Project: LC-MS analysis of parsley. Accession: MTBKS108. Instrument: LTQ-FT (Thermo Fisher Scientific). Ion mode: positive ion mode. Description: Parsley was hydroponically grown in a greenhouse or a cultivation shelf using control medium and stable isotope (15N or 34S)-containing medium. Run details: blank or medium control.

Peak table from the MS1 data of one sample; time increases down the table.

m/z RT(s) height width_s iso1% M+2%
736.6484 3425 4.9e3 16 - -
526.1819 3427 6.6e3 22 - -
526.1750 3427 5.4e3 23 - -
224.1856 3427 4.3e3 152 - -
199.9879 3429 8.9e3 20 - -
227.9826 3429 7.1e3 11 - -
199.9871 3429 5.9e3 25 - -
480.4326 3429 4.8e3 20 - -
649.9883 3431 6.3e3 34 - -
242.0348 3431 4.8e3 18 - -
480.4260 3431 4.7e3 16 - -
581.5923 3436 4.6e3 18 - -
526.1978 3436 4.3e3 14 - -
1381.2235 3436 4.2e3 18 - -
581.5762 3440 7.6e3 43 - -
526.1892 3440 5.8e3 47 - -
480.4350 3440 4.2e3 27 - -
249.2058 3447 8.8e3 20 - -
613.8869 3447 5.3e3 54 - -
581.5665 3452 4.9e3 16 - -
287.2215 3454 4.6e3 14 - -
199.9878 3456 9.2e3 9 - -
242.0348 3456 6.0e3 11 - -
227.9825 3456 5.4e3 9 - -
581.5866 3458 7.8e3 25 - -
526.1976 3458 6.8e3 23 - -
480.4433 3458 5.0e3 25 - -
1381.1973 3458 5.0e3 43 - -
649.9982 3461 6.5e3 27 - -
480.4368 3463 4.6e3 11 - -
736.6611 3463 4.5e3 52 - -
690.6200 3463 4.3e3 29 - -
581.6103 3470 4.8e3 14 - -
287.2215 3470 4.4e3 120 - -
581.5962 3472 7.3e3 11 - -
526.2072 3472 6.6e3 11 - -
650.0106 3472 6.5e3 23 - -
392.2874 3472 6.4e3 45 - -
613.9068 3472 5.2e3 14 - -
1381.2258 3472 4.8e3 9 - -
480.4513 3472 4.6e3 9 - -
613.8989 3474 4.7e3 29 - -
480.4321 3479 5.1e3 11 - -
581.5506 3481 6.5e3 20 - -
526.1655 3481 6.0e3 14 - -
736.6179 3481 4.2e3 11 - -
581.5409 3483 5.2e3 16 - -
526.1562 3483 4.3e3 20 - -
526.1748 3486 6.3e3 18 - -
1381.1556 3488 4.8e3 41 - -
480.4208 3488 4.6e3 23 - -
649.9791 3495 6.0e3 18 - -
736.6401 3495 4.6e3 27 - -
526.1946 3501 6.4e3 16 - -
650.0020 3501 6.4e3 14 - -
480.4365 3501 4.9e3 16 - -
736.6640 3501 4.8e3 11 - -
581.5708 3513 7.3e3 23 - -
649.9894 3513 6.4e3 23 - -
249.2059 3517 9.7e3 70 - -
581.5571 3517 5.1e3 14 - -
325.2483 3522 7.2e3 20 22 -
526.2129 3524 5.3e3 11 - -
581.5492 3531 5.7e3 14 - -
649.9646 3531 4.3e3 14 - -
526.1747 3533 4.1e3 48 - -
736.6522 3538 4.6e3 63 - -
480.4317 3540 4.6e3 50 - -
649.9932 3547 6.1e3 48 - -
736.6637 3547 4.5e3 38 - -
324.2069 3549 8.8e3 45 25 -
480.4375 3549 4.3e3 34 - -
526.1848 3556 5.9e3 9 - -
613.8801 3556 4.4e3 14 - -
480.4272 3558 4.4e3 18 - -
690.6069 3558 4.2e3 16 - -
526.1962 3560 6.3e3 16 - -
1381.1901 3560 5.1e3 57 - -
690.6199 3560 4.2e3 45 - -
581.5821 3562 7.0e3 16 - -
690.6336 3565 4.8e3 22 - -
581.5914 3569 7.7e3 13 - -
526.2030 3569 7.1e3 13 - -
650.0123 3569 6.4e3 18 - -
480.4478 3569 5.4e3 13 - -
736.6762 3569 5.1e3 27 - -
613.8986 3569 4.8e3 25 - -
552.5110 3569 4.2e3 25 - -
1104.9920 3569 4.1e3 20 - -
1381.2343 3571 4.6e3 13 - -
581.6004 3574 6.4e3 20 - -
526.2103 3574 5.4e3 16 - -
613.9087 3574 4.6e3 18 - -
480.4556 3574 4.1e3 22 - -
249.2060 3576 9.1e3 34 - -
480.4215 3580 4.3e3 20 - -
649.9735 3583 6.1e3 14 - -
526.1740 3583 6.1e3 20 - -
736.6337 3583 4.3e3 11 - -
690.5982 3583 4.3e3 14 - -
526.1601 3585 6.1e3 14 - -
581.5459 3594 8.0e3 29 - -
480.4116 3594 5.9e3 29 - -
581.5684 3596 7.0e3 41 - -
526.1826 3598 6.0e3 43 - -
552.4734 3598 4.7e3 25 - -
1381.1701 3601 4.9e3 25 - -
581.5559 3603 5.9e3 34 - -
613.8642 3603 4.5e3 34 - -
526.2010 3608 5.6e3 25 - -
480.4466 3608 4.2e3 25 - -
392.2874 3610 5.8e3 118 - -
224.1854 3610 4.2e3 36 - -
287.2215 3610 4.1e3 43 31 -
249.2060 3612 8.9e3 29 - -
581.5845 3614 7.0e3 18 - -
526.1946 3614 6.3e3 16 - -
613.8957 3614 5.0e3 14 - -
480.4385 3614 4.6e3 11 - -
690.6297 3614 4.1e3 23 - -
581.5978 3619 7.1e3 18 - -
526.2069 3619 6.3e3 18 - -
736.6838 3619 4.3e3 20 - -
324.2068 3621 8.6e3 32 - -
581.5693 3621 7.3e3 14 - -
480.4518 3626 4.5e3 20 - -
249.2060 3630 9.6e3 46 - -
343.2660 3632 4.5e3 38 - -
526.2049 3644 6.0e3 23 - -
650.0078 3644 6.0e3 16 - -
736.6731 3644 4.8e3 13 - -
1381.2169 3644 4.6e3 9 - -
480.4453 3644 4.3e3 13 - -
613.9016 3646 5.1e3 16 - -
581.5640 3650 6.3e3 9 - -
526.1795 3650 5.4e3 13 - -
613.8729 3650 4.4e3 13 - -
343.2660 3650 4.4e3 19 - -
526.1888 3655 5.9e3 82 - -
324.2068 3660 8.5e3 48 - -
581.5964 3660 6.2e3 25 - -
306.1909 3660 4.3e3 14 - -
581.6063 3662 7.7e3 12 - -
650.0250 3662 6.8e3 25 - -
480.4577 3662 5.2e3 25 - -
1381.2484 3662 5.2e3 20 - -
552.5250 3662 4.4e3 19 - -
1105.0145 3662 4.3e3 25 - -
526.2128 3665 6.7e3 28 - -
287.2215 3669 4.3e3 22 - -
224.1857 3680 4.1e3 94 - -
690.6275 3683 4.0e3 18 - -
480.4216 3687 4.7e3 18 - -
1381.1754 3687 4.4e3 23 - -
581.5503 3689 6.3e3 14 - -
526.1671 3689 5.8e3 16 - -
480.4133 3689 4.3e3 11 - -
649.9751 3692 5.4e3 20 - -
690.5968 3692 4.3e3 18 - -
736.6361 3696 4.3e3 20 - -
526.1746 3698 5.9e3 20 - -
348.2742 3701 5.6e3 16 - -
249.2060 3712 8.8e3 20 - -
581.5579 3719 4.5e3 14 - -
526.1986 3723 6.1e3 9 - -
581.5872 3723 6.1e3 14 - -
650.0005 3723 5.9e3 41 - -
613.8969 3723 4.4e3 9 - -
324.2069 3725 9.2e3 114 - -
249.2059 3728 8.4e3 13 - -
526.1898 3728 5.6e3 38 - -
343.2660 3737 5.5e3 96 31 -
581.5548 3737 5.4e3 24 - -
649.9805 3739 6.5e3 13 - -
526.1786 3741 7.3e3 15 - -
581.5649 3743 7.7e3 15 - -
392.2874 3743 6.0e3 161 - -
613.8758 3743 5.6e3 42 - -
480.4274 3743 5.5e3 45 - -
1381.1679 3743 5.2e3 40 - -
690.6068 3743 4.8e3 42 - -
736.6462 3743 4.7e3 45 - -
552.4879 3743 4.3e3 20 - -
226.1796 3743 4.2e3 11 - -
649.9886 3745 8.9e3 87 - -
287.2215 3748 4.5e3 44 - -
581.5743 3752 8.7e3 24 - -
526.1847 3752 8.2e3 20 - -
480.4341 3752 6.2e3 69 - -
613.8835 3752 6.1e3 40 - -
552.4947 3752 5.7e3 64 - -
849.9839 3752 4.5e3 26 - -
441.9977 3752 4.1e3 22 - -
581.5885 3754 7.0e3 17 - -
650.0090 3754 6.3e3 13 - -
1104.9652 3761 4.6e3 20 - -
581.5817 3765 8.0e3 16 - -
736.6695 3765 5.4e3 27 - -
581.5995 3770 6.7e3 16 - -
613.9089 3770 4.7e3 27 - -
